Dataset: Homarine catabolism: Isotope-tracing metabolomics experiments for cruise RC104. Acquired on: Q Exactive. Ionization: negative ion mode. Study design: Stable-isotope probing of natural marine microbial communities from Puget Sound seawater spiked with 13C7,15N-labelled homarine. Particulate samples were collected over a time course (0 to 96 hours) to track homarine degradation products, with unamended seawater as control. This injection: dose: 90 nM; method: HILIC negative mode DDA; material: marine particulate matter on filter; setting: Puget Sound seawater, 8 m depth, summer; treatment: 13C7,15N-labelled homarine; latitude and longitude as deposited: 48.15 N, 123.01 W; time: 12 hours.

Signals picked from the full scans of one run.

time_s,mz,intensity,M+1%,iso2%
660,166.0744,8.4e4,-,-
660,74.9606,3.9e4,-,-
660,100.9698,3.9e4,-,-
660,345.1301,3.0e4,-,-
660,136.8608,2.9e4,-,-
660,98.9593,2.7e4,-,-
660,96.9862,2.5e4,-,-
660,150.8598,2.4e4,-,-
660,174.0763,2.3e4,-,-
660,98.9477,1.9e4,-,-
660,172.0065,1.7e4,-,-
661,166.0808,5.6e4,-,-
661,117.9998,4.8e4,-,-
661,61.0361,3.4e4,-,-
661,130.8965,3.0e4,-,-
661,227.9009,1.7e4,-,-
662,116.0027,7.0e4,-,-
662,149.0671,4.7e4,-,-
662,149.0445,3.8e4,-,-
662,159.0667,3.6e4,-,-
662,232.0936,2.4e4,-,-
663,160.0606,8.5e4,14,-
663,145.0510,8.4e4,-,-
663,131.0352,8.3e4,-,-
663,130.0400,6.6e4,-,-
663,134.0349,5.9e4,-,-
663,105.0445,5.5e4,-,-
663,171.0667,5.4e4,-,-
663,118.0398,5.0e4,-,-
663,165.0774,4.8e4,-,-
663,163.0616,4.7e4,-,-
663,144.0557,3.2e4,-,-
663,90.0085,2.7e4,-,-
663,121.0395,2.6e4,-,-
663,286.9118,2.4e4,-,-
663,112.9980,2.4e4,-,-
663,165.0711,2.2e4,-,-
663,96.0078,2.0e4,-,-
663,89.0132,1.9e4,-,-
663,133.0396,1.6e4,-,-
663,119.0239,1.6e4,-,-
663,138.0304,1.3e4,-,-
663,154.0265,1.3e4,-,-
663,118.0034,1.3e4,-,-
664,160.8426,6.8e4,-,-
664,273.1205,6.6e4,-,-
664,108.9007,4.9e4,-,-
664,288.1033,3.0e4,-,-
664,62.9841,1.9e4,-,-
664,116.0242,1.9e4,-,-
664,72.9918,1.6e4,-,-
666,286.1062,8.5e4,-,-
666,236.1136,3.9e4,-,-
666,312.1300,2.4e4,-,-
666,142.0499,1.8e4,-,-
666,135.8937,1.8e4,-,-
666,123.0188,1.4e4,-,-
667,92.9586,1.0e5,15,-
667,98.9727,9.5e4,-,-
667,280.0700,2.7e4,-,-
667,179.0931,2.6e4,-,-
667,172.8312,2.6e4,-,-
668,179.0553,4.6e4,-,-
668,206.8218,3.6e4,-,-
668,152.8827,2.3e4,-,-
668,186.8501,1.6e4,-,-
668,260.7869,1.5e4,-,-
669,332.9160,2.5e4,-,-
669,150.8599,2.5e4,-,-
669,173.0453,1.8e4,-,-
669,276.9317,1.5e4,-,-
669,99.0075,1.3e4,-,-
671,130.9951,5.2e4,-,-
671,202.8277,4.2e4,-,-
671,61.9980,3.6e4,-,-
671,256.7669,2.9e4,-,-
671,102.0184,2.5e4,-,-
671,232.9243,2.2e4,-,-
671,118.9506,1.8e4,-,-
671,227.0226,1.8e4,-,-
671,136.8798,1.7e4,-,-
671,222.8231,1.4e4,-,-
672,118.0498,6.8e4,-,-
672,161.8414,6.3e4,-,-
672,166.8358,6.0e4,-,-
672,312.9083,4.7e4,-,-
672,136.8906,4.1e4,-,-
672,210.9312,3.5e4,-,-
672,258.9210,3.4e4,-,-
672,150.8857,2.8e4,-,-
672,168.8312,2.8e4,-,-
672,96.9511,2.5e4,-,-
672,130.0498,2.4e4,-,-
672,173.8848,2.2e4,-,-
672,61.0256,1.9e4,-,-
672,188.8471,1.8e4,-,-
672,191.0190,1.6e4,-,-
672,173.8303,1.4e4,-,-
672,293.0655,1.3e4,-,-
673,110.9333,6.4e4,-,-
673,330.9189,6.3e4,-,-
673,204.8247,6.0e4,-,-
673,166.8341,5.5e4,-,-
673,61.0166,4.4e4,-,-
673,163.0426,3.4e4,-,-
673,94.9557,3.4e4,-,-
673,225.0255,3.2e4,-,-
673,114.9191,2.8e4,-,-
673,116.0341,2.8e4,-,-
673,314.9054,2.7e4,-,-
673,212.0176,2.7e4,-,-
673,240.7894,1.9e4,-,-
673,97.9727,1.7e4,-,-
674,208.9341,9.7e4,-,-
674,223.0286,4.5e4,-,-
674,186.0778,2.5e4,-,-
674,254.7699,2.3e4,-,-
674,76.9577,1.7e4,-,-
676,172.8293,1.0e5,-,-
676,171.8312,5.6e4,-,-
676,186.9240,4.7e4,-,-
676,157.0510,4.0e4,-,-
676,193.8150,3.4e4,-,-
676,211.2801,3.3e4,-,-
676,174.8263,2.6e4,-,-
676,184.8614,2.2e4,-,-
676,186.8585,1.9e4,-,-
676,171.8878,1.9e4,-,-
676,61.0203,1.7e4,-,-
676,176.8253,1.6e4,-,-
676,61.0050,1.4e4,-,-
676,242.7865,1.4e4,-,-
677,61.1148,9.9e4,-,-
677,201.8015,8.4e4,-,-
677,166.8323,5.6e4,-,-
677,174.8283,4.8e4,-,-
677,172.8312,3.9e4,-,-
677,184.8934,2.9e4,-,-
677,186.8905,2.3e4,-,-
677,155.8647,1.8e4,-,-
677,61.0024,1.6e4,-,-
678,76.9687,9.2e4,-,-
678,119.9458,8.7e4,-,-
678,243.0983,7.0e4,-,-
678,166.9271,6.2e4,-,-
678,187.8603,5.9e4,-,-
678,121.9429,4.0e4,-,-
678,212.0176,3.3e4,-,-
678,292.0723,2.9e4,-,-
678,138.8591,2.8e4,-,-
678,150.9495,1.9e4,-,-
678,181.9652,1.8e4,-,-
678,141.8670,1.8e4,-,-
678,182.9048,1.6e4,-,-
680,189.8573,4.4e4,-,-
680,174.9084,4.3e4,-,-
680,211.2803,4.2e4,-,-
680,94.9629,2.8e4,-,-
680,90.0085,2.3e4,-,-
680,284.2676,2.1e4,-,-
680,171.1382,1.9e4,-,-
680,212.0255,1.7e4,-,-
681,96.9761,9.3e4,-,-
681,115.0389,4.0e4,-,-
681,175.0604,2.6e4,-,-
681,94.9917,1.9e4,-,-
681,119.0239,1.7e4,-,-
683,129.0182,8.0e4,-,-
683,85.0282,3.7e4,-,-
684,80.0105,3.2e4,-,-
684,114.9005,3.2e4,-,-
684,125.8991,3.2e4,-,-
684,242.0795,2.3e4,-,-
684,215.0823,2.1e4,-,-
684,118.9651,1.7e4,-,-
684,99.0075,1.5e4,-,-
685,116.9273,4.9e4,-,-
685,256.0953,4.5e4,-,-
685,143.0339,3.0e4,-,-
685,226.9636,1.9e4,-,-
685,116.8978,1.7e4,-,-
687,242.0514,7.9e4,-,-
687,154.9464,7.0e4,-,-
687,71.0126,6.1e4,-,-
687,98.9478,3.0e4,-,-
687,208.9846,1.8e4,-,-
688,113.0232,6.5e4,-,-
688,87.0439,4.5e4,-,-
689,235.9533,9.4e4,-,-
689,101.0231,7.6e4,-,-
689,197.0215,3.6e4,-,-
689,165.0396,3.3e4,-,-
689,157.0609,3.0e4,-,-
689,195.0503,2.9e4,-,-
689,210.9312,2.9e4,-,-
689,235.1211,2.2e4,-,-
689,239.1398,1.9e4,-,-
689,78.9578,1.4e4,-,-
691,173.9567,4.0e4,-,-
691,61.0361,3.3e4,-,-
